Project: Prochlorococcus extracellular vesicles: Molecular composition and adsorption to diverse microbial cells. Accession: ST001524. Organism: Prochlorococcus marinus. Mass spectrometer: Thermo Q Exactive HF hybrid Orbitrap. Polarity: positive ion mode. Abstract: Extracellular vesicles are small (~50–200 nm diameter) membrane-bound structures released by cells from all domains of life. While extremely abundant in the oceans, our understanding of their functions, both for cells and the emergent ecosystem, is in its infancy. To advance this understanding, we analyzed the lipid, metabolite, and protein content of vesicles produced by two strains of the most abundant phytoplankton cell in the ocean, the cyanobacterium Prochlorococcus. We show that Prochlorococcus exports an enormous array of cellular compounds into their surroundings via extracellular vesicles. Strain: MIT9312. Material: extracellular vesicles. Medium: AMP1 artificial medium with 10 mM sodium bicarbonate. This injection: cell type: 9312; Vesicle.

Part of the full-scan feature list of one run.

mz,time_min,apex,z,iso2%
101.060,0.04,3.9e6,-,-
101.096,0.04,3.7e6,-,-
297.082,0.04,2.4e6,-,-
81.070,0.04,1.8e6,-,-
97.029,0.04,1.7e6,-,-
107.086,0.04,1.2e6,-,-
119.086,0.04,9.9e5,1,-
111.044,0.04,8.3e5,-,-
115.112,0.04,7.7e5,-,-
105.070,0.04,7.2e5,-,-
83.086,0.04,6.7e5,-,-
109.065,0.04,5.9e5,-,-
91.055,0.06,4.6e6,1,-
107.049,0.06,1.8e6,-,-
97.065,0.06,1.5e6,-,-
121.065,0.06,1.2e6,1,-
109.101,0.06,1.2e6,-,-
99.044,0.06,9.5e5,-,-
93.070,0.06,9.0e5,-,-
135.080,0.06,8.1e5,-,-
151.112,0.06,7.4e5,-,-
121.101,0.06,7.4e5,1,-
125.096,0.06,6.8e5,-,-
127.075,0.06,6.5e5,-,-
113.096,0.06,6.4e5,-,-
123.044,0.06,6.4e5,-,-
214.089,0.07,1.0e9,1,5
158.027,0.07,1.0e8,1,4
141.000,0.07,3.6e7,1,4
95.050,0.07,1.3e7,1,-
219.047,0.07,3.2e6,1,-
113.060,0.07,1.6e6,1,-
139.112,0.07,1.3e6,1,-
447.347,0.07,1.3e6,1,-
111.081,0.07,1.1e6,-,-
170.027,0.07,1.0e6,-,-
213.283,0.07,9.1e5,-,-
114.074,0.07,8.8e5,-,-
89.060,0.07,8.7e5,-,-
214.900,0.07,8.5e5,-,-
123.117,0.07,7.4e5,1,-
159.026,0.07,6.8e5,-,-
107.071,0.07,6.6e5,-,-
129.091,0.07,6.3e5,-,-
124.087,0.09,1.5e7,1,-
212.074,0.09,9.7e6,1,-
123.079,0.09,4.3e6,-,-
163.133,0.09,4.0e6,1,-
84.056,0.09,2.6e6,-,-
85.040,0.09,2.4e6,-,-
100.076,0.09,2.3e6,-,-
112.051,0.09,2.1e6,-,-
84.045,0.09,6.5e5,-,-
391.284,0.09,5.9e5,-,-
230.084,0.09,5.8e5,-,-
98.072,0.10,2.1e7,-,-
231.116,0.10,1.8e7,1,5
118.065,0.10,6.9e6,1,-
99.056,0.10,3.8e6,-,-
228.069,0.10,2.1e6,1,-
103.087,0.10,1.5e6,-,-
86.061,0.10,1.4e6,-,-
81.045,0.10,8.6e5,-,-
102.092,0.10,6.6e5,-,-
125.082,0.10,6.5e5,-,-
101.071,0.12,3.0e6,-,-
97.076,0.12,2.2e6,-,-
113.071,0.12,2.0e6,-,-
140.082,0.12,1.8e6,1,6
88.076,0.12,1.6e6,1,-
122.071,0.12,1.3e6,1,9
111.056,0.12,1.2e6,-,-
90.092,0.12,1.2e6,-,-
125.071,0.12,1.1e6,-,-
138.066,0.12,9.0e5,-,-
101.035,0.12,8.4e5,-,-
126.066,0.12,8.2e5,-,-
102.055,0.12,7.4e5,-,-
100.040,0.12,7.4e5,-,-
115.050,0.12,6.3e5,-,-
87.092,0.13,8.2e6,1,-
111.092,0.13,4.0e6,1,-
113.108,0.13,1.3e6,-,-
127.087,0.13,1.0e6,1,-
128.118,0.13,9.6e5,-,-
109.076,0.13,6.6e5,-,-
193.002,0.13,6.4e5,-,-
126.103,0.15,4.3e6,1,-
114.103,0.15,1.5e6,-,-
94.066,0.21,6.8e5,-,-
102.128,0.49,1.3e6,-,-
178.123,0.69,3.2e6,1,-
784.524,1.70,4.2e6,1,14
812.555,1.70,7.2e5,1,15
782.508,1.70,5.9e5,1,-
780.493,1.72,1.5e6,1,-
312.040,1.72,9.1e5,1,-
778.477,1.72,5.7e5,1,-
391.094,1.73,7.9e5,1,-
265.143,1.86,8.2e5,1,-
391.284,1.88,3.9e6,1,-
452.337,1.88,9.8e5,1,5
531.391,1.88,8.4e5,1,8
413.266,1.90,1.1e6,1,-
149.023,1.90,8.5e5,1,-
255.159,1.95,8.6e5,1,-
393.286,1.96,9.8e5,1,-
223.133,1.96,9.1e5,1,-
243.183,2.03,2.8e6,2,-
316.212,2.03,8.6e5,1,-
344.243,2.03,8.0e5,1,-
318.191,2.17,2.0e6,1,-
298.201,2.20,9.6e5,1,-
326.232,2.20,8.6e5,1,-
171.149,2.23,6.9e5,1,-
274.165,2.31,5.8e5,1,-
221.170,2.33,1.1e6,2,-
218.175,2.35,1.1e6,1,-
432.280,2.38,1.4e6,1,-
286.165,2.39,6.5e5,1,-
388.254,2.41,2.3e6,1,-
302.196,2.43,2.3e7,1,2
344.228,2.44,5.1e6,1,2
327.201,2.44,9.1e5,1,-
360.238,2.44,7.9e5,1,-
382.220,2.44,6.0e5,1,34
318.228,2.46,1.9e6,1,-
349.183,2.46,1.5e6,1,-
300.216,2.46,1.2e6,1,-
282.206,2.46,7.5e5,1,-
365.157,2.46,6.6e5,1,-
340.209,2.47,8.0e5,1,-
240.159,2.47,5.9e5,1,-
192.159,2.49,2.3e7,1,-
300.202,2.49,6.6e6,1,-
283.175,2.49,3.5e6,1,3
242.284,2.49,1.6e6,1,-
182.140,2.49,7.7e5,1,-
305.157,2.50,3.1e6,1,-
174.149,2.50,1.6e6,1,-
144.982,2.50,1.1e6,1,44
298.201,2.50,1.0e6,1,-
292.014,2.50,7.5e5,-,-
239.149,2.55,1.3e7,1,2
256.175,2.55,5.2e6,1,-
384.236,2.57,5.5e6,1,3
261.131,2.57,5.2e6,1,1
326.233,2.57,3.7e6,1,2
423.306,2.57,2.4e6,1,3
344.243,2.57,1.9e6,1,-
277.105,2.57,9.3e5,1,-
362.254,2.58,1.5e7,1,3
114.092,2.60,1.7e6,1,-
181.026,2.62,7.0e6,1,-
222.053,2.62,5.7e6,1,-
198.053,2.62,3.8e6,1,-
321.132,2.62,1.4e6,1,-
133.086,2.62,6.6e5,-,-
195.123,2.63,2.2e7,1,1
217.105,2.63,9.7e6,1,-
212.149,2.63,2.9e6,1,2
332.207,2.63,1.7e6,1,-
354.189,2.63,1.2e6,1,-
233.079,2.63,1.0e6,-,-
206.139,2.65,4.1e6,1,-
356.204,2.65,1.8e6,-,-
253.191,2.65,1.6e6,1,-
244.263,2.65,1.1e6,1,-
342.227,2.65,8.3e5,1,-
290.196,2.65,8.2e5,-,-
239.139,2.65,8.0e5,1,-
188.128,2.65,6.4e5,-,-
307.115,2.65,6.4e5,-,-
314.196,2.65,5.8e5,1,-
272.185,2.65,5.7e5,1,-
395.275,2.65,5.7e5,-,-
202.180,2.66,3.5e7,1,-
132.102,2.66,1.3e7,1,-
334.222,2.66,3.3e6,1,-
378.249,2.66,2.1e6,1,-
316.212,2.66,1.1e6,1,-
400.231,2.66,8.0e5,1,-
151.096,2.68,2.4e6,1,4
234.077,2.68,1.7e6,-,-
173.078,2.68,1.7e6,1,-
288.144,2.68,1.2e6,1,-
168.123,2.68,8.4e5,-,-
142.117,2.70,4.4e6,-,-
142.111,2.70,1.0e6,-,-
164.067,2.73,2.6e6,1,15
225.207,2.73,6.3e5,-,-
83.061,2.76,5.5e6,1,-
239.175,3.00,1.5e6,1,-
208.154,3.30,5.9e5,-,-
130.086,3.46,1.7e6,1,-
188.128,3.46,1.5e6,1,-
121.040,3.77,7.7e5,1,-
116.071,4.17,1.0e6,1,-
150.112,4.31,1.6e6,1,-
243.207,4.33,1.4e6,1,-
